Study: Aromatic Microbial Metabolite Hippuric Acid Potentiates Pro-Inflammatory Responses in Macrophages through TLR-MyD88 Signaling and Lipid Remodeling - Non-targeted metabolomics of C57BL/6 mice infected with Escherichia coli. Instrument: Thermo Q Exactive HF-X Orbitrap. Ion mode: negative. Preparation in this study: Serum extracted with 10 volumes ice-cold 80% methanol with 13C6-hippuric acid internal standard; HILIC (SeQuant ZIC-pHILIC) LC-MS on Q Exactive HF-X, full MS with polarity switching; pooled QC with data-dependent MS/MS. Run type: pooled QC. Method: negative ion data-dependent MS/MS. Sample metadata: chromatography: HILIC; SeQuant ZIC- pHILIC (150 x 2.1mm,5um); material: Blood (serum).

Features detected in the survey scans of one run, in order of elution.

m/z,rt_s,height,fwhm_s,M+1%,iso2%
302.2252,72,9.2e5,6,41,-
557.4584,73,1.1e6,8,42,-
263.2018,73,9.0e5,6,35,-
274.1944,73,5.8e5,6,-,-
278.2256,74,5.6e6,7,38,-
266.2254,74,3.8e6,7,34,-
279.7350,74,2.3e6,7,-,-
252.2098,74,1.4e6,9,-,-
289.2461,74,1.3e6,8,52,-
275.2308,74,1.0e6,7,49,-
251.7037,74,1.0e6,3,-,-
286.2226,74,7.0e5,6,-,-
290.2252,74,6.1e5,5,-,-
276.2097,74,5.3e5,5,-,-
268.2410,74,5.2e5,4,36,-
577.4847,74,4.8e5,8,-,-
248.1784,74,4.6e5,4,-,-
288.2097,74,3.4e5,4,-,-
465.3048,75,5.7e6,7,31,4
325.1845,75,3.8e6,8,27,-
265.2174,75,2.6e6,9,31,-
250.1942,75,2.2e6,7,39,-
264.2096,75,2.1e6,8,37,-
222.1627,75,1.9e6,6,38,-
287.2304,75,1.8e6,8,53,-
237.1863,75,1.7e6,8,-,-
309.1743,75,1.6e6,6,-,-
473.2829,75,1.5e6,7,39,-
296.2358,75,1.1e6,8,42,-
235.1705,75,9.6e5,28,-,-
447.3486,75,9.5e5,9,-,-
259.1993,75,9.2e5,5,-,-
261.2147,75,9.1e5,4,21,-
280.7427,75,8.8e5,8,-,-
293.1798,75,8.7e5,6,-,-
503.4112,75,8.6e5,5,-,-
449.3639,75,8.1e5,11,-,-
341.2699,75,7.8e5,5,-,-
274.2231,75,7.5e5,8,-,-
473.3641,75,7.4e5,9,-,-
736.5214,75,6.3e5,5,-,-
498.9308,75,5.9e5,5,-,-
477.3956,75,5.6e5,5,-,-
433.1819,75,5.1e5,4,-,-
276.2386,75,4.8e5,5,-,-
575.4690,75,4.7e5,4,-,-
276.7404,75,3.5e5,3,-,-
479.4110,75,3.2e5,4,-,-
258.6935,75,3.2e5,3,-,-
605.4587,75,3.2e5,5,-,-
311.1687,76,3.6e6,7,-,-
288.2384,76,2.9e6,8,31,-
885.5521,76,2.7e6,6,78,-
513.2757,76,2.4e6,6,-,-
236.1784,76,1.9e6,7,27,-
339.1999,76,1.3e6,7,-,-
268.2050,76,1.1e6,6,-,-
217.1705,76,9.5e5,4,-,-
246.1916,76,9.2e5,6,-,-
533.4581,76,8.5e5,12,-,-
337.3117,76,8.4e5,10,-,-
475.3795,76,8.4e5,8,-,-
267.7347,76,8.4e5,6,-,-
501.3956,76,8.3e5,11,-,-
212.1783,76,8.0e5,10,-,-
277.7192,76,7.4e5,6,-,-
349.2750,76,7.3e5,8,-,-
445.3328,76,7.1e5,12,-,-
226.1940,76,6.9e5,4,-,-
205.1705,76,6.8e5,3,-,-
531.4425,76,4.7e5,6,-,-
245.1836,76,4.6e5,5,-,-
291.1244,76,4.3e6,7,42,-
281.2604,76,2.2e6,9,-,-
224.1783,76,2.2e6,10,42,-
238.1940,76,1.7e6,12,37,-
311.2956,76,1.6e6,8,-,-
355.2644,76,1.6e6,6,-,-
260.2069,76,1.3e6,5,-,-
251.1292,76,1.0e6,11,-,-
210.1627,76,9.9e5,7,-,-
335.0597,76,9.1e5,10,-,-
223.6723,76,8.6e5,6,-,-
218.1782,76,8.3e5,5,-,-
857.5207,76,6.2e5,9,-,-
331.2645,77,4.0e6,7,35,-
295.2641,77,3.5e6,7,-,-
279.8811,77,2.8e6,7,-,-
282.6260,77,2.7e6,4,-,-
256.4238,77,2.7e6,8,-,-
254.0507,77,2.6e6,8,-,-
277.8804,77,2.3e6,8,-,-
280.5961,77,2.2e6,8,-,-
345.2436,77,1.8e6,7,-,-
70.8175,77,1.8e6,9,-,-
297.2797,77,1.6e6,6,-,-
297.1528,77,1.4e6,8,-,-
81.8092,77,1.2e6,7,-,-
81.8100,77,1.2e6,8,-,-
561.4894,77,1.2e6,5,-,-
237.6879,77,1.0e6,3,-,-
232.1759,77,1.0e6,9,-,-
70.0606,77,1.0e6,7,-,-
247.1707,77,9.8e5,10,-,-
233.1837,77,9.1e5,11,-,-
419.3171,77,8.7e5,12,-,-
325.2176,77,8.4e5,4,-,-
107.9232,77,6.9e5,11,-,-
240.2098,77,6.4e5,7,-,-
467.3745,77,5.8e5,5,-,-
883.5367,77,5.0e5,5,-,-
463.3433,77,5.0e5,6,-,-
69.8098,78,6.0e6,8,-,-
297.2435,78,5.3e6,10,23,-
275.2020,78,3.6e6,7,19,-
249.1864,78,3.4e6,7,14,-
70.8169,78,2.2e6,8,-,-
344.1539,78,1.9e6,5,-,-
70.5638,78,1.5e6,7,-,-
136.8916,78,1.4e6,11,-,-
293.2125,78,1.4e6,7,-,-
70.5645,78,1.4e6,7,-,-
209.1548,78,1.3e6,11,-,-
70.0600,78,1.3e6,7,-,-
357.2801,78,1.2e6,8,-,-
301.0154,78,1.2e6,18,-,-
231.1679,78,9.8e5,14,-,-
381.1743,78,8.6e5,6,-,-
281.8821,78,7.7e5,8,-,-
75.8092,78,7.4e5,8,-,-
71.0678,78,5.3e5,6,-,-
71.0683,78,5.2e5,10,-,-
379.1584,78,4.8e5,8,-,-
208.1471,78,4.1e5,6,-,-
134.8946,79,3.4e6,11,-,-
282.2430,79,1.5e6,7,-,-
315.2330,79,9.5e5,8,-,-
563.5048,79,8.3e5,5,-,-
69.3053,79,7.2e5,8,-,-
69.3058,79,7.2e5,8,-,-
75.8098,79,7.1e5,9,-,-
327.2543,79,6.6e5,9,-,-
255.2393,79,5.8e6,5,-,-
281.2557,79,5.7e6,5,-,-
237.1497,79,5.6e6,7,20,-
279.2403,79,4.7e6,7,-,-
299.2592,79,2.6e6,8,-,-
239.2018,79,2.1e6,8,-,-
321.2435,79,1.9e6,8,-,-
195.1390,79,1.9e6,10,-,-
279.2449,79,1.6e6,9,-,-
279.1970,79,1.5e6,7,-,-
255.2015,79,1.5e6,8,-,-
221.1548,79,1.5e6,9,-,-
535.4739,79,1.3e6,8,-,-
537.4896,79,1.2e6,6,-,-
196.1469,79,1.0e6,11,-,-
66.9431,79,7.1e5,9,-,-
299.2015,79,6.8e5,8,-,-
66.7084,79,6.4e5,9,-,-
391.2856,79,6.3e5,7,-,-
213.0154,79,5.0e5,24,-,-
79.8082,79,4.0e5,5,-,-
295.2280,80,4.6e6,8,20,-
269.2127,80,4.1e6,8,-,-
248.0803,80,1.8e6,8,-,-
253.2239,80,1.5e6,8,-,-
293.1759,80,1.5e6,6,-,-
375.0343,80,1.1e6,9,-,-
393.0450,80,7.7e5,5,-,-
263.1652,80,6.1e5,6,-,-
271.2282,81,4.0e6,10,23,-
213.1861,81,2.5e6,6,-,-
211.1704,81,2.1e6,9,-,-
215.1653,81,1.4e6,7,-,-
91.0220,82,5.3e6,4,-,-
197.1547,82,4.6e6,6,-,-
213.1497,82,3.0e6,6,15,-
313.2386,82,2.2e6,7,-,-
209.1184,82,1.7e6,6,-,-
335.2231,82,1.0e6,11,-,-
240.1606,82,6.9e5,2,-,-
341.2699,82,6.6e5,5,-,-
377.1608,82,5.5e5,8,-,-
287.2303,82,5.3e5,8,-,-
697.2920,82,5.2e5,6,-,-
171.1391,83,5.8e6,7,-,-
149.0095,83,4.6e6,7,-,-
224.0281,83,3.1e6,14,-,-
240.0595,83,3.1e6,17,-,-
371.0661,83,2.1e6,12,24,-
183.1391,83,1.9e6,6,-,-
187.1340,83,1.7e6,9,-,-
315.0756,83,1.5e6,8,-,-
185.1547,83,1.3e6,7,-,-
496.2744,83,1.2e6,12,45,-
77.2715,83,1.1e6,4,-,-
185.1183,83,1.1e6,19,-,-
77.2722,83,8.8e5,4,-,-
448.0644,83,8.5e5,8,-,-
93.0013,83,8.4e5,10,-,-
156.1155,83,8.1e5,7,-,-
711.4238,83,7.8e5,6,-,-
250.1452,83,6.9e5,12,-,-
266.1400,83,6.9e5,5,-,-
353.2336,83,6.6e5,13,-,-
226.1449,83,5.2e5,6,-,-
270.1713,83,5.1e5,5,-,-
270.2162,83,4.7e5,10,-,-
363.1817,83,3.3e5,16,-,-
297.0473,84,5.1e6,13,-,-
253.1448,84,2.9e6,7,21,-
166.0404,84,2.4e6,28,-,-
167.0376,84,1.9e6,7,-,-
169.1234,84,1.7e6,8,-,-
357.0141,84,1.3e6,13,-,-
300.0260,84,1.1e6,15,-,-
243.1967,84,9.8e5,14,-,-
375.0424,84,9.5e5,10,-,-
449.0617,84,5.9e5,8,-,-
281.2852,84,5.2e5,12,-,-
279.2693,84,4.1e5,12,-,-
299.0265,84,5.6e6,19,-,-
314.0778,84,1.6e6,8,-,-
521.0833,84,7.0e5,7,-,-
581.0508,84,6.5e5,6,39,-
179.0913,84,6.3e5,8,-,-
223.6723,84,5.1e5,8,-,-
207.1027,84,3.6e5,12,-,-
91.0220,85,4.2e6,5,-,-
291.1967,85,2.8e6,18,20,-
447.0645,85,2.6e6,8,-,-
187.0068,85,2.3e6,3,-,-
298.0467,85,1.2e6,6,-,-
419.2937,85,9.4e5,16,-,-
349.2387,85,9.0e5,10,-,-
507.0310,85,9.0e5,9,34,-
166.0442,85,8.7e5,7,-,-
431.0329,85,8.3e5,12,42,-
167.1077,85,7.1e5,6,-,-
172.1424,85,6.5e5,7,-,-
260.2071,85,5.1e5,10,-,-
373.0455,86,5.6e6,15,23,-
281.2415,86,4.9e6,10,-,-
846.5891,86,1.9e6,18,58,-
433.0123,86,1.1e6,13,33,-
221.0821,86,1.0e6,6,-,-
870.5884,86,7.9e5,15,41,-
449.3042,86,7.8e5,19,-,-
894.5886,86,6.2e5,11,48,-
756.5567,86,5.3e5,12,-,-
199.1341,86,5.1e5,7,-,-
296.2359,86,4.9e5,12,-,-
255.1606,86,3.8e5,20,-,-
427.1726,86,3.8e5,6,-,-
307.1918,86,3.2e5,18,-,-
155.1078,87,2.9e6,12,23,-
866.5578,87,2.2e6,15,53,25
842.5576,87,2.1e6,18,48,-
374.2451,87,1.9e6,14,28,-
279.1241,87,1.2e6,6,27,-
312.2263,87,6.0e5,5,-,-
173.1183,87,4.5e5,7,-,-
698.4883,87,4.4e5,14,-,-
233.1549,87,4.1e5,25,-,-
181.1235,87,4.0e5,12,-,-
279.2244,88,1.6e6,10,19,24
311.2231,88,1.5e6,11,-,-
844.5736,88,1.4e6,15,47,-
697.4827,88,5.8e5,12,-,-
205.1598,88,4.7e5,26,-,-
257.1759,88,4.3e5,19,-,-
137.9405,88,3.7e5,48,-,-
816.5418,88,3.5e5,17,82,-
249.1500,88,3.5e5,18,-,-
255.2158,88,3.5e5,8,-,-
200.1293,89,1.2e6,6,-,-
457.3329,89,4.3e5,9,-,-
840.5411,89,4.1e5,8,49,-
375.0248,89,4.0e5,16,-,-
619.2900,89,2.9e6,18,35,-
361.2024,89,1.1e6,18,-,-
163.1128,89,9.8e5,53,-,-
358.9935,89,7.3e5,16,-,-
281.2881,89,4.8e5,9,-,-
255.2671,89,4.6e5,7,-,-
568.2690,89,4.5e5,10,-,-
279.2723,89,4.1e5,6,-,-
198.1137,89,3.4e5,20,-,-
309.1744,89,3.1e5,5,-,-
363.2181,90,6.3e5,18,-,-
281.2372,90,3.5e5,15,-,-
265.1083,90,3.1e5,19,-,-
301.0233,91,7.3e5,19,-,-
389.2700,91,7.2e5,12,-,-
309.2073,91,5.3e5,17,-,-
544.2689,91,4.8e5,9,-,-
377.0040,91,4.4e5,14,-,-
255.2489,91,4.0e5,8,-,-
279.1946,91,3.8e5,9,-,-
269.1397,91,3.6e5,19,-,-
282.2431,91,3.6e5,9,-,-
229.1446,91,3.3e5,28,-,-
159.1026,92,1.0e6,12,-,-
301.0061,92,6.3e5,6,-,-
595.2900,92,4.4e5,20,-,-
255.2006,92,4.3e5,8,-,-
165.0920,92,4.2e5,12,-,-
512.2693,93,5.1e6,23,-,-
129.0920,93,2.4e6,19,-,-
242.1765,93,6.1e5,20,-,-
241.0392,93,5.0e5,8,-,-
321.0440,94,5.4e6,21,15,5
153.0921,94,3.1e5,30,-,-
220.1789,94,6.2e5,54,-,-
142.6016,95,5.8e5,18,-,-
337.0391,97,6.5e5,14,-,-
153.0193,98,1.1e6,17,-,-
186.1136,98,6.5e5,18,-,-
107.0502,98,4.9e5,26,-,-
154.1000,99,6.6e5,13,-,-
148.0999,99,3.9e5,8,-,-
392.2892,100,1.3e6,17,-,-
285.2072,100,1.3e6,18,-,-
406.2684,100,6.4e5,25,-,-
481.3135,100,5.7e5,17,-,-
225.1133,100,3.7e5,21,-,-
517.2939,100,3.2e5,17,-,-
185.0819,101,7.6e5,25,-,-
763.5624,101,4.6e5,24,54,-
128.5740,101,3.5e5,22,-,-
215.0927,101,3.5e5,19,-,-
193.0871,101,3.1e5,22,-,-
391.2858,103,4.9e6,19,-,-
78.9590,103,2.5e6,6,-,-
142.0999,103,2.1e6,16,-,-
141.0921,103,1.5e6,16,-,-
296.0996,103,6.0e5,14,-,-
437.2589,103,5.8e5,5,-,-
93.0346,104,5.8e6,15,-,-
405.2650,104,2.7e6,24,-,-
152.9958,104,1.7e6,6,-,-
182.0460,104,1.1e6,18,-,-
155.0714,104,7.7e5,24,-,-
302.9851,104,6.3e5,19,-,-
128.5725,104,4.2e5,16,-,-
135.8947,104,4.0e5,23,-,-
241.1084,104,3.2e5,19,-,-
99.0451,105,6.3e5,28,-,-
331.1917,105,4.2e5,17,-,-
183.1027,105,4.0e5,36,-,-
526.2948,105,3.2e5,20,-,-
480.3101,105,2.1e6,20,-,-
171.1027,105,1.3e6,20,-,-
485.2679,105,5.8e5,15,46,-
536.2791,105,5.2e5,13,-,-
608.3584,105,4.4e5,21,-,-
87.0087,105,4.4e5,24,-,-
188.9863,106,4.3e6,3,-,-
478.2944,106,1.8e6,20,37,-
498.2634,106,7.2e5,20,46,-
502.2947,106,4.4e5,19,-,-
165.0193,106,3.3e5,28,-,-
152.9958,107,2.5e6,3,-,-
137.0242,107,4.4e5,5,-,-
169.0870,107,3.7e5,33,-,-
199.0977,107,3.5e5,23,-,-
463.2837,108,5.9e6,17,-,-
452.2788,108,3.2e6,17,23,-
606.3433,108,2.7e6,18,-,-
566.3260,108,1.9e6,18,-,-
586.3639,108,1.5e6,19,-,-
130.0589,108,1.1e6,13,-,-
283.1915,108,8.4e5,16,-,-
630.3319,108,7.5e5,18,-,-
300.1817,108,6.2e5,10,-,-
603.3146,108,5.2e5,15,-,-
491.2979,108,4.7e5,14,-,-
113.0608,108,4.3e5,31,-,-
188.9864,109,5.6e6,9,7,-
78.9590,109,4.1e6,4,-,-
115.0764,109,4.0e6,18,11,23
345.2073,109,1.2e6,17,-,-
508.2603,109,1.0e6,19,-,-
163.0401,109,5.0e5,13,-,-
135.0921,109,4.6e5,11,-,-
544.3418,109,4.4e5,16,-,-
484.2602,109,1.4e6,15,-,-
105.0377,109,8.8e5,10,-,-
267.1241,109,4.6e5,9,-,-
481.2366,110,5.2e6,19,26,-
112.9855,110,4.9e6,10,-,-
522.3571,110,4.6e6,16,27,-
629.3303,110,3.4e6,19,-,-
492.3102,110,2.9e6,16,-,-
520.3415,110,2.8e6,15,30,-
542.3261,110,2.4e6,17,31,-
483.2523,110,2.0e6,17,-,-
477.2821,110,1.6e6,16,-,-
490.2945,110,1.6e6,17,-,-
